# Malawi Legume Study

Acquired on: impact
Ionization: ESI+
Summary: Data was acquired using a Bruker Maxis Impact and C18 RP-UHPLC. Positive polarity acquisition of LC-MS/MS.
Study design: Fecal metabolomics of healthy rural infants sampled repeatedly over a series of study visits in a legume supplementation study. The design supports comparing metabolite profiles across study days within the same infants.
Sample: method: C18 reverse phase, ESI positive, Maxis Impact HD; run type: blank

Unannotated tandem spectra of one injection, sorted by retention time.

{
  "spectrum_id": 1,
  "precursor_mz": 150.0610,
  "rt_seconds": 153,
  "mz": [78.044,85.027,88.039,91.024,93.976,95.043,105.034,106.037,123.960,132.106,150.063],
  "rel": [6,6,8,6,8,10,100,16,5,9,62]
}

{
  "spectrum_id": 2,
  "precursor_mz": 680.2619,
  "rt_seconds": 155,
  "mz": [337.105,338.107,365.135,366.141],
  "rel": [45,7,100,22]
}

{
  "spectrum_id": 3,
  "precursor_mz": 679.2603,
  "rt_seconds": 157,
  "mz": [337.103,338.106,365.134,366.138],
  "rel": [61,10,100,23]
}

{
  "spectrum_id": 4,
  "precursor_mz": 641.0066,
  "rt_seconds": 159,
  "mz": [149.062,246.990,247.085,307.959,318.034,334.098,337.106,343.982,393.964,436.974,461.109,579.019,602.026,641.004],
  "rel": [20,15,14,13,14,15,14,14,14,13,13,13,100,84]
}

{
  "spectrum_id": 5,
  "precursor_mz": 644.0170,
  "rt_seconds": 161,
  "mz": [149.059,163.079,232.090,279.121,282.094,315.119,391.046,547.098,601.982,602.037,622.025,641.014,641.515,644.013],
  "rel": [32,8,10,8,12,8,9,8,10,14,8,28,14,100]
}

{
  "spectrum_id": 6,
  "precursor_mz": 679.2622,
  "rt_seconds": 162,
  "mz": [337.104,338.109,365.134,366.139,367.144],
  "rel": [51,9,100,27,5]
}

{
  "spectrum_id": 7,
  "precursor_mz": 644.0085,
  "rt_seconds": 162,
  "mz": [149.055,282.086,329.151,337.104,353.878,366.138,407.034,455.985,569.508,582.008,602.019,602.047,641.006,644.012],
  "rel": [19,8,8,10,7,8,11,8,8,7,9,12,46,100]
}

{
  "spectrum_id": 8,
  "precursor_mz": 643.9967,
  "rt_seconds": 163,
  "mz": [149.057,247.938,267.018,279.107,334.093,337.097,378.105,455.993,475.095,582.024,584.027,603.059,641.006,641.504],
  "rel": [100,25,18,19,20,27,19,23,18,24,19,19,52,18]
}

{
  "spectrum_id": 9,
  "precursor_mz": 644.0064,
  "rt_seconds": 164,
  "mz": [83.877,149.058,246.044,315.119,337.109,447.878,538.991,602.014,603.000,640.892,640.977,641.013,641.490,644.007],
  "rel": [11,28,6,9,14,6,7,30,9,7,9,19,8,100]
}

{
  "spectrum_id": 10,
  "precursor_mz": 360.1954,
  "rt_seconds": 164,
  "mz": [105.033,149.056,163.074,164.079,164.169],
  "rel": [15,8,100,18,5]
}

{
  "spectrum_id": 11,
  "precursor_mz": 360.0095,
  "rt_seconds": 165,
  "mz": [105.033,163.075,164.076],
  "rel": [13,100,15]
}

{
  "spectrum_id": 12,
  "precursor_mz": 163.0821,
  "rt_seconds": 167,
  "mz": [105.033,120.023,123.044,137.094,140.988,151.009],
  "rel": [100,7,10,7,8,8]
}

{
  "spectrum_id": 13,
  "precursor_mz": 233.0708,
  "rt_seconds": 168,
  "mz": [84.959,105.035,117.054,117.925,143.115,149.060,189.149,209.062,209.931,214.112,215.031,215.122,217.146],
  "rel": [33,63,30,29,34,17,27,42,34,17,100,20,25]
}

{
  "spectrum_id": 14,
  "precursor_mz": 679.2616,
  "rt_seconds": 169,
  "mz": [337.104,338.110,365.136,366.137],
  "rel": [52,8,100,24]
}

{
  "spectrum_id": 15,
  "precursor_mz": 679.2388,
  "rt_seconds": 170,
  "mz": [337.103,338.110,365.135,366.138],
  "rel": [59,18,100,31]
}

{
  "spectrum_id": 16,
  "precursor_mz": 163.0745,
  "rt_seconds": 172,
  "mz": [87.044,105.033,123.961,144.104,157.077,163.074],
  "rel": [7,53,6,6,7,100]
}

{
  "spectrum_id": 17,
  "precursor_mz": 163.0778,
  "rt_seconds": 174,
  "mz": [77.036,84.959,105.034,106.040,119.084,137.057,145.106,146.107,148.998,163.075],
  "rel": [6,10,72,5,5,9,5,5,4,100]
}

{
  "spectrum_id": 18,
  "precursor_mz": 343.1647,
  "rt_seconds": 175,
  "mz": [105.034,163.076,164.076],
  "rel": [23,100,15]
}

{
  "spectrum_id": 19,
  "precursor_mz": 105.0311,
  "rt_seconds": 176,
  "mz": [77.040,90.019,95.049,105.034],
  "rel": [24,9,12,100]
}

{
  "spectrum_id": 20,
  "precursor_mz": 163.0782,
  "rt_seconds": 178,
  "mz": [83.058,85.103,105.033,115.014,137.009,144.971,163.075],
  "rel": [3,5,26,4,4,5,100]
}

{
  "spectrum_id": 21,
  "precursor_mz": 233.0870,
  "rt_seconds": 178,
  "mz": [105.035,106.040,125.031,170.925,176.938,179.022,190.056,197.009,213.113,215.014,217.143,218.064,220.067,222.068],
  "rel": [100,30,27,27,27,27,29,42,26,40,24,70,36,39]
}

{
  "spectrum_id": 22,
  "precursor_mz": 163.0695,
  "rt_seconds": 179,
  "mz": [95.053,97.991,105.010,105.034,116.003,117.062,131.970,132.046,139.986,140.027,143.992,146.037,151.070],
  "rel": [5,6,8,100,6,5,8,9,5,6,6,7,9]
}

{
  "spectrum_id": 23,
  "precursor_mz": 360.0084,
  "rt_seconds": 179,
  "mz": [89.060,105.031,149.058,149.079,162.947,163.075,164.080,168.082,357.016],
  "rel": [4,20,4,4,4,100,25,5,6]
}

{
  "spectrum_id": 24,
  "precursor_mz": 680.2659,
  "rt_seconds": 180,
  "mz": [337.104,338.107,365.135,366.140,367.144],
  "rel": [71,13,100,22,7]
}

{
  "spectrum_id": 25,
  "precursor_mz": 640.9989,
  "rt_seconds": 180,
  "mz": [172.811,188.008,282.073,299.171,323.190,331.924,337.102,559.159,567.062,579.691,602.017,609.994,635.823,640.999],
  "rel": [35,25,54,24,24,39,26,26,28,30,51,27,31,100]
}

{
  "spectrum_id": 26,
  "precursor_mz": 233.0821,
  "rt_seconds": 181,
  "mz": [105.032,114.970,136.074,144.961,169.964,178.988,192.975,197.008,205.013,205.048,209.065,214.834,215.022,233.079],
  "rel": [10,4,4,6,4,3,5,10,3,4,4,8,19,100]
}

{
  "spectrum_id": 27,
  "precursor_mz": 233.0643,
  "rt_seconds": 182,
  "mz": [137.012,157.122,160.988,178.999,179.107,191.119,197.019,201.153,202.131,209.063,215.020,218.073,219.975,222.949],
  "rel": [25,30,31,56,26,28,27,33,33,59,100,27,25,37]
}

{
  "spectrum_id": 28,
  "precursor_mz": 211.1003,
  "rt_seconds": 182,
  "mz": [87.044,105.032,123.042,146.956,146.996,148.046,149.059,150.059,151.094,162.009,170.051,172.039,200.063,204.088],
  "rel": [7,15,7,7,11,7,100,14,6,8,9,8,7,7]
}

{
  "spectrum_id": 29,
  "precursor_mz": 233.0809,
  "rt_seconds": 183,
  "mz": [95.087,105.033,115.043,118.089,178.969,188.957,189.047,192.152,197.015,215.007,216.104,217.112,218.076,228.969],
  "rel": [18,100,25,32,29,22,22,28,66,38,37,24,19,26]
}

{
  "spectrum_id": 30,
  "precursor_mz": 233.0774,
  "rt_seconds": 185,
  "mz": [100.992,144.000,161.014,175.037,177.000,177.053,183.015,191.976,209.066,211.931,215.010,215.121,218.070,233.079],
  "rel": [3,4,3,3,4,3,3,3,4,4,5,3,7,100]
}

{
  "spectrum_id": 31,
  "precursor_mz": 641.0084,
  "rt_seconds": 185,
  "mz": [120.977,149.059,162.971,187.077,323.147,327.161,329.236,334.091,526.574,528.506,602.015,622.016,637.970,641.000],
  "rel": [32,97,35,33,35,40,38,45,35,53,75,37,41,100]
}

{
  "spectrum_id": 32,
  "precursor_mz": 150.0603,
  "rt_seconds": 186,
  "mz": [77.061,95.048,105.033,106.036,107.053,108.988,121.099,132.003,132.999,140.002,146.026,150.062],
  "rel": [3,7,75,6,3,3,3,6,3,3,3,100]
}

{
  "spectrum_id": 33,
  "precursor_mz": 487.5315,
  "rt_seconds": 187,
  "mz": [173.077,179.002,197.012,215.022,260.144,285.069,337.108,354.015,371.053,389.049,391.091,437.491,445.141,475.098],
  "rel": [51,34,42,100,20,43,37,22,21,24,29,27,22,22]
}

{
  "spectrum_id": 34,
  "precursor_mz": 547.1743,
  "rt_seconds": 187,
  "mz": [233.078,336.845,337.104,338.108,389.855,501.566,513.188],
  "rel": [18,4,100,23,5,8,4]
}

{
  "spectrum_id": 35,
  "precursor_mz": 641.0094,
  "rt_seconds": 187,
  "mz": [197.954,280.891,307.985,330.951,337.107,365.136,402.956,455.076,517.610,525.150,542.954,602.024,637.782,639.325],
  "rel": [46,43,67,64,46,76,64,49,54,43,46,100,46,43]
}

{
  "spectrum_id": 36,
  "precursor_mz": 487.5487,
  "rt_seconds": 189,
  "mz": [105.032,149.059,178.998,197.013,215.022,263.009,267.050,285.060,308.098,334.103,374.079,391.081,407.062,487.548],
  "rel": [9,19,9,13,23,8,12,18,11,11,8,15,8,100]
}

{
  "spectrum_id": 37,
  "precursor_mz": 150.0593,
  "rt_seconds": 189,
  "mz": [105.033,106.034,108.989,110.060,123.081,128.019],
  "rel": [100,40,8,5,8,26]
}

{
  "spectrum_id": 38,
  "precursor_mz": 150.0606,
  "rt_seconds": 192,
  "mz": [94.967,105.033,150.062],
  "rel": [4,100,41]
}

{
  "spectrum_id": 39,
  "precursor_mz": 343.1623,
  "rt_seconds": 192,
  "mz": [105.033,163.075,164.077,341.120],
  "rel": [20,100,13,5]
}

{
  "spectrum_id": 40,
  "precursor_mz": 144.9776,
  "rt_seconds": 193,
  "mz": [84.959,99.041,104.009,104.047,107.018,119.000,121.964,122.018,131.962,139.979,144.979],
  "rel": [5,8,4,6,7,5,100,19,27,5,9]
}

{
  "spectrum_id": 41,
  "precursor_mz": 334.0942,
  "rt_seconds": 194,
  "mz": [105.035,149.059,150.061],
  "rel": [10,100,20]
}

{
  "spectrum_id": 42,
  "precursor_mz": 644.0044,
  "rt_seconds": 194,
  "mz": [149.060,192.985,279.158,283.196,319.051,337.067,337.110,365.137,602.037,603.029,641.002,641.501,642.006,644.008],
  "rel": [25,6,7,6,6,6,10,6,18,10,24,9,12,100]
}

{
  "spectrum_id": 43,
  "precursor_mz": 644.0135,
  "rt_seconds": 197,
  "mz": [149.055,197.011,264.938,334.100,337.101,351.167,383.033,589.572,602.014,617.940,637.966,641.005,642.495,644.013],
  "rel": [10,8,7,13,8,8,7,9,13,7,8,11,8,100]
}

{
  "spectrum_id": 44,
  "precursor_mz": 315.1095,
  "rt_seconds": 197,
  "mz": [105.033,149.060,150.062],
  "rel": [11,100,13]
}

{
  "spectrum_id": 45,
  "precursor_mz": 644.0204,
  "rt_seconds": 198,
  "mz": [149.059,150.060,215.022,282.081,334.093,415.968,442.131,499.686,582.022,602.023,640.917,640.988,641.496,644.011],
  "rel": [32,6,5,10,11,4,5,6,5,5,6,15,7,100]
}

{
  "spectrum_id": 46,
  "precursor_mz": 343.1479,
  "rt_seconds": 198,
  "mz": [105.033,163.074,164.079],
  "rel": [27,100,11]
}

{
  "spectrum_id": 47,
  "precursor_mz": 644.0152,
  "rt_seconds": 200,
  "mz": [89.929,105.943,149.058,208.969,215.019,226.917,315.131,337.098,582.012,602.016,615.005,641.002,641.961,644.009],
  "rel": [8,9,47,10,10,8,10,10,13,9,10,32,8,100]
}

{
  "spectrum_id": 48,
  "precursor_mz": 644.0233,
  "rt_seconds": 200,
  "mz": [149.058,179.003,282.101,309.992,315.120,337.008,337.104,366.113,409.050,515.073,602.036,622.023,641.001,641.506],
  "rel": [100,25,33,28,25,25,33,25,25,25,62,57,61,46]
}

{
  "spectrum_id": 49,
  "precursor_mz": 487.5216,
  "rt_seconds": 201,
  "mz": [105.037,123.997,146.077,197.014,215.022,267.054,285.060,334.091,337.101,391.088,395.485,407.059,433.960,442.141],
  "rel": [55,31,30,58,100,37,45,42,49,52,37,42,34,33]
}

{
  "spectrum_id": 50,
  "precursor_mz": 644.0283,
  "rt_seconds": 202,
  "mz": [149.060,191.966,267.053,282.079,285.064,315.121,317.998,366.155,602.000,606.364,624.897,641.001,641.344,641.488],
  "rel": [85,18,16,41,22,45,14,15,14,17,15,100,14,25]
}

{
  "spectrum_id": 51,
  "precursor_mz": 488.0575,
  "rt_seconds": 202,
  "mz": [105.068,149.058,178.998,215.024,246.975,247.935,329.018,334.100,373.960,393.974,395.291,396.101,407.061,433.971],
  "rel": [52,68,44,59,45,50,55,48,80,55,44,45,100,44]
}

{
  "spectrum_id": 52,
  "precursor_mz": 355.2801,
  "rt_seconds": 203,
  "mz": [157.090,191.019,222.040,231.176,233.082,238.036,249.974,269.928,275.096,293.254,294.011,353.078,353.268,355.280],
  "rel": [8,8,8,9,10,15,10,9,9,11,9,9,12,100]
}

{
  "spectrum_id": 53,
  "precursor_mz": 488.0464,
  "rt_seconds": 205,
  "mz": [105.034,149.058,160.994,197.017,215.019,266.060,267.934,285.065,334.096,349.168,371.069,407.079,408.052,488.053],
  "rel": [97,88,46,53,100,39,34,69,40,44,35,50,36,71]
}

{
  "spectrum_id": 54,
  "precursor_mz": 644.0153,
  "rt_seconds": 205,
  "mz": [149.060,150.065,247.930,282.077,315.111,315.129,332.151,337.101,472.511,511.880,553.948,602.024,641.004,644.007],
  "rel": [42,9,9,10,11,12,12,20,8,8,8,17,20,100]
}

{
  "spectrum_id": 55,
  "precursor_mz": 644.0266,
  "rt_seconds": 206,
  "mz": [149.060,246.007,272.006,282.062,315.127,337.102,407.059,449.034,546.744,602.026,609.310,637.974,641.001,641.273],
  "rel": [100,14,13,15,42,19,20,16,17,36,20,17,31,19]
}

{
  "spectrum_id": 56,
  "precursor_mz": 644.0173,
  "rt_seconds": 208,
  "mz": [149.059,173.130,267.056,311.980,315.118,332.147,332.988,334.097,337.103,582.029,602.012,641.004,641.521,644.008],
  "rel": [19,7,7,6,8,7,6,6,7,7,10,11,7,100]
}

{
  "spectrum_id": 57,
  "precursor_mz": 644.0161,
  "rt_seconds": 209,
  "mz": [149.059,150.055,315.117,334.101,337.103,411.984,461.928,513.010,597.965,602.017,641.004,641.083,641.506,644.012],
  "rel": [32,5,10,9,6,8,6,5,5,6,24,6,12,100]
}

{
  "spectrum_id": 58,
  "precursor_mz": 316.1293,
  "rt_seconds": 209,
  "mz": [105.034,149.059,150.062],
  "rel": [10,100,11]
}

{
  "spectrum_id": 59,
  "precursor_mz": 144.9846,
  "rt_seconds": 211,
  "mz": [105.950,121.965,122.018,128.069,131.960,139.980,144.983],
  "rel": [4,100,15,5,13,6,13]
}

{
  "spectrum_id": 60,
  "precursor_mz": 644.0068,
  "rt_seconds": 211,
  "mz": [149.058,315.124,334.104,371.971,448.856,558.620,602.012,603.041,622.026,640.949,641.005,641.355,641.508,644.005],
  "rel": [23,8,9,7,7,6,19,6,7,7,20,10,9,100]
}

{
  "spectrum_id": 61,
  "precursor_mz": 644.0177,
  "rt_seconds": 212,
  "mz": [149.058,200.994,259.064,333.168,334.099,364.985,421.217,432.088,452.047,542.005,602.022,621.985,640.994,644.011],
  "rel": [10,6,7,7,15,7,7,6,7,6,6,6,13,100]
}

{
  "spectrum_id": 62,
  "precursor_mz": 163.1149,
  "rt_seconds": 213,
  "mz": [75.024,105.034,122.061,129.973,135.946,139.977,140.036,145.062,149.067,153.954,160.019,163.119],
  "rel": [7,100,13,10,8,12,10,11,9,13,11,12]
}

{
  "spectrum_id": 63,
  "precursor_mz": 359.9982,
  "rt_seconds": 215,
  "mz": [105.033,149.057,163.074,164.080,170.107,215.064,348.023],
  "rel": [17,6,100,31,4,4,4]
}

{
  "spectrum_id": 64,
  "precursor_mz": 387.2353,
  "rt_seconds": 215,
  "mz": [109.075,149.060,192.033,197.014,215.028,245.072,249.022,285.062,286.936,328.328,361.989,362.027,385.278,387.237],
  "rel": [10,15,12,19,11,11,10,16,12,10,13,9,13,100]
}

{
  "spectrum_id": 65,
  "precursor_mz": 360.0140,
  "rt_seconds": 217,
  "mz": [105.034,149.060,163.074,164.074,227.991,240.857,267.072,299.078],
  "rel": [13,5,100,16,4,4,5,4]
}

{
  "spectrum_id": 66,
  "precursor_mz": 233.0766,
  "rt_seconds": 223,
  "mz": [105.021,105.045,122.072,149.095,155.029,189.102,195.015,197.014,208.959,209.062,215.020,215.106,217.112,233.078],
  "rel": [7,6,4,4,4,6,5,12,4,9,6,5,4,100]
}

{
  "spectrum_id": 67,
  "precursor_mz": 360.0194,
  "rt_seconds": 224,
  "mz": [105.034,115.998,149.058,163.075,164.080,174.995,198.044,243.073,243.128,253.963,267.932,301.062,343.156,353.778],
  "rel": [20,5,7,100,29,5,4,4,4,5,6,7,14,6]
}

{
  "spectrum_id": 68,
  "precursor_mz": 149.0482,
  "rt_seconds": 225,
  "mz": [77.026,105.034,105.964,106.035,121.101,122.019,124.050],
  "rel": [5,100,4,19,4,4,5]
}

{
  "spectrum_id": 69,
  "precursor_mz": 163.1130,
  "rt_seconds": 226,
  "mz": [74.925,98.985,105.033,117.047,119.042,127.049,135.044,137.053,139.982,145.062,146.976,147.089,149.066,160.070],
  "rel": [8,9,100,6,8,9,11,12,14,6,8,10,9,6]
}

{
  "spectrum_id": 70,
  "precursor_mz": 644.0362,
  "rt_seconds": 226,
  "mz": [149.059,267.035,315.125,334.096,337.106,404.982,435.928,497.063,527.213,570.943,580.179,602.027,622.028,641.004],
  "rel": [100,25,47,36,34,26,35,29,25,26,24,84,31,56]
}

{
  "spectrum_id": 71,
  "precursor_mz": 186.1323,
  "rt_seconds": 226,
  "mz": [84.961,98.988,119.979,124.121,127.098,133.087,145.104,159.968,163.115,168.981,181.015,181.126,181.944,182.119],
  "rel": [7,8,11,8,11,9,10,13,100,7,16,24,10,10]
}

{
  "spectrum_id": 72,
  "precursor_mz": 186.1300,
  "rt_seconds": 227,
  "mz": [77.014,97.970,103.059,114.968,127.096,145.103,163.003,163.114,163.939,164.112,165.113,175.078,181.124,186.129],
  "rel": [7,5,6,8,8,18,6,100,6,8,6,7,24,26]
}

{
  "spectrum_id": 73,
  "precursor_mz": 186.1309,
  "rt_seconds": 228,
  "mz": [75.023,97.046,105.034,121.067,127.094,145.096,163.112,163.937,164.121,175.038,179.957,181.125,182.121,186.131],
  "rel": [21,8,12,8,17,7,100,13,7,8,7,46,15,19]
}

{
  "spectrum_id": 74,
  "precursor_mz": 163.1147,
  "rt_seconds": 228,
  "mz": [86.006,105.034,107.012,139.980,149.064,161.069],
  "rel": [9,100,12,22,12,7]
}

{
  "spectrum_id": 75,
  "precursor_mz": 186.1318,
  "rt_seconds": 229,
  "mz": [83.086,93.035,105.031,107.052,113.054,117.979,136.954,145.105,163.115,163.943,164.982,181.124,181.946],
  "rel": [5,9,4,7,5,5,7,23,100,4,5,48,4]
}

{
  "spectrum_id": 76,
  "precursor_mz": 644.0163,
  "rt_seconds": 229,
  "mz": [148.954,149.028,149.061,206.060,315.121,337.107,371.965,540.003,602.044,604.982,622.014,640.975,641.493,644.008],
  "rel": [6,10,28,7,20,10,6,7,16,7,7,8,8,100]
}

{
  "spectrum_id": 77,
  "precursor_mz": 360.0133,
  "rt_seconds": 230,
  "mz": [105.029,113.093,135.116,163.074,164.079,167.030,182.087,254.925,282.266,308.023,318.994,333.127],
  "rel": [26,4,4,100,9,4,4,6,5,6,4,5]
}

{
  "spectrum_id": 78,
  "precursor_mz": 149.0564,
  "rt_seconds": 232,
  "mz": [105.033,106.035,123.068,149.059],
  "rel": [17,2,1,100]
}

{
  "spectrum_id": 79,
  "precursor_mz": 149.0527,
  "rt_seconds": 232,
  "mz": [102.087,105.033,130.085],
  "rel": [4,100,4]
}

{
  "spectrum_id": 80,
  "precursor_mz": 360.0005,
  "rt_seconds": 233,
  "mz": [105.032,106.039,140.019,149.034,149.066,163.074,164.077,192.069,232.932,248.148,298.020,332.016,349.014,350.008],
  "rel": [22,6,6,8,5,100,11,5,5,6,8,7,6,5]
}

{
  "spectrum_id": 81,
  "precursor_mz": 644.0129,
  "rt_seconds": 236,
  "mz": [83.049,149.060,215.020,266.931,334.100,336.060,366.133,395.986,582.978,599.071,602.027,637.983,641.008,644.010],
  "rel": [8,32,8,7,10,7,7,6,7,7,22,7,12,100]
}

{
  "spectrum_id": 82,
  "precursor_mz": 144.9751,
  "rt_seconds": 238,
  "mz": [84.961,86.095,121.965,122.018,123.963,131.964,132.941,142.971],
  "rel": [9,8,100,14,17,7,4,6]
}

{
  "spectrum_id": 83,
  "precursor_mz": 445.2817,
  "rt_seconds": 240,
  "mz": [85.028,86.097,132.098,163.076,250.952,253.053,286.905,315.102,329.038,341.014,407.054,409.977,443.333,445.279],
  "rel": [8,15,8,9,9,9,12,9,9,9,18,14,13,100]
}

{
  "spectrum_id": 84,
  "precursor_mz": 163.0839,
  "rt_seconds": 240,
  "mz": [86.003,98.974,100.016,105.033,106.036,137.059,140.061],
  "rel": [13,5,12,100,14,9,7]
}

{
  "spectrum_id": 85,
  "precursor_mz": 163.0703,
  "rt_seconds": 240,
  "mz": [105.000,105.034,106.039,121.977,143.993,151.021,153.035,163.074],
  "rel": [5,45,11,7,7,7,7,100]
}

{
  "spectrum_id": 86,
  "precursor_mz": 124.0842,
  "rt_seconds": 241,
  "mz": [80.050,83.061,105.934,107.063,122.018,124.085],
  "rel": [6,9,8,8,12,100]
}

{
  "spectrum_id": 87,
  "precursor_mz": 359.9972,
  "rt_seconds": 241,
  "mz": [84.078,91.052,95.050,105.033,137.131,155.112,163.074,164.079,265.152,274.035,289.909,305.971,310.940,331.337],
  "rel": [4,5,5,14,5,5,100,14,4,6,5,6,4,6]
}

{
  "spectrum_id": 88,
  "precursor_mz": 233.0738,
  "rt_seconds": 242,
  "mz": [99.987,105.034,147.049,164.082,176.031,178.999,203.037,204.107,209.069,212.014,218.028,224.120,225.062,233.076],
  "rel": [4,7,4,4,4,4,4,4,13,4,4,6,4,100]
}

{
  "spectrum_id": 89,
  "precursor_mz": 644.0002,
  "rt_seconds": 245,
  "mz": [126.995,149.058,282.082,333.202,334.923,371.974,371.999,407.051,479.032,493.121,602.019,607.741,640.640,640.999],
  "rel": [26,100,38,32,25,28,35,31,26,25,69,31,28,93]
}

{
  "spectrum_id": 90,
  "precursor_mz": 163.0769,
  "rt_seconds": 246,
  "mz": [83.085,102.971,105.033,107.954,122.978,123.943,139.985,141.979,158.976,163.074],
  "rel": [5,7,53,4,5,6,13,4,7,100]
}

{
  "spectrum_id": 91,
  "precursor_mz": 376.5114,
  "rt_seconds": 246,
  "mz": [97.989,115.951,146.059,149.058,161.035,195.124,237.052,292.967,299.976,313.138,326.106,334.101,360.005,370.969],
  "rel": [8,10,8,100,12,12,9,9,9,9,8,10,13,9]
}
